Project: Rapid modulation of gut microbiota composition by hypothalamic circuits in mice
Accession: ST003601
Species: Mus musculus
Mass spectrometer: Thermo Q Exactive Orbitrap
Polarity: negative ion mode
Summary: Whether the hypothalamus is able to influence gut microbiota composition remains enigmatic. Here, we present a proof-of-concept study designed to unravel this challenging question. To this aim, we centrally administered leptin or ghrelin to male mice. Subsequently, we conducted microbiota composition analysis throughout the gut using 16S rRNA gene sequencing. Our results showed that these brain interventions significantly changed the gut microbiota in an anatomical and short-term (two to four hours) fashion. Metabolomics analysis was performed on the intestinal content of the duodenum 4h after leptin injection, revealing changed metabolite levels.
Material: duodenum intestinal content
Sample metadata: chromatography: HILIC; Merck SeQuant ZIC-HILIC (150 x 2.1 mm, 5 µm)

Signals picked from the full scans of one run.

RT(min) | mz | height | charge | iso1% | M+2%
16.14 | 212.0214 | 1.2e5 | - | - | -
16.14 | 294.9901 | 8.3e4 | - | - | -
16.14 | 282.0051 | 6.9e4 | - | - | -
16.14 | 248.0509 | 6.7e4 | - | - | -
16.14 | 136.0527 | 4.4e4 | - | - | -
16.14 | 99.0095 | 4.0e4 | - | - | -
16.19 | 239.0400 | 3.5e5 | - | - | -
16.19 | 201.1252 | 1.2e5 | - | - | -
16.19 | 315.2040 | 1.1e5 | - | - | -
16.19 | 253.9870 | 7.5e4 | - | - | -
16.19 | 235.9264 | 5.3e4 | - | - | -
16.19 | 136.0357 | 4.7e4 | - | - | -
16.19 | 119.0555 | 4.3e4 | - | - | -
16.19 | 132.0679 | 4.3e4 | - | - | -
16.19 | 62.9854 | 3.2e4 | - | - | -
16.19 | 166.0155 | 2.9e4 | - | - | -
16.25 | 290.0368 | 5.9e4 | - | - | -
16.25 | 167.0471 | 3.8e4 | - | - | -
16.25 | 269.0877 | 3.4e4 | - | - | -
16.30 | 183.0562 | 2.8e4 | - | - | -
16.35 | 91.0277 | 3.8e5 | - | - | -
16.35 | 132.8691 | 2.3e5 | - | - | -
16.35 | 134.8664 | 1.2e5 | - | - | -
16.35 | 121.0056 | 3.8e4 | - | - | -
16.35 | 200.0936 | 2.9e4 | - | - | -
16.41 | 140.9874 | 4.0e5 | - | - | -
16.41 | 267.0719 | 6.4e4 | - | - | -
16.41 | 144.0466 | 4.0e4 | - | - | -
16.41 | 114.0573 | 3.8e4 | - | - | -
16.41 | 223.0466 | 3.7e4 | - | - | -
16.41 | 227.0776 | 3.4e4 | - | - | -
16.41 | 151.0413 | 3.1e4 | - | - | -
16.41 | 299.2591 | 2.2e4 | - | - | -
16.46 | 183.1134 | 8.1e5 | - | - | -
16.46 | 393.2214 | 7.5e5 | - | - | -
16.46 | 347.2162 | 5.2e5 | - | - | -
16.46 | 241.0920 | 4.2e5 | - | - | -
16.46 | 68.9958 | 3.5e5 | - | - | -
16.46 | 174.1028 | 3.1e5 | - | - | -
16.46 | 236.1002 | 2.8e5 | - | - | -
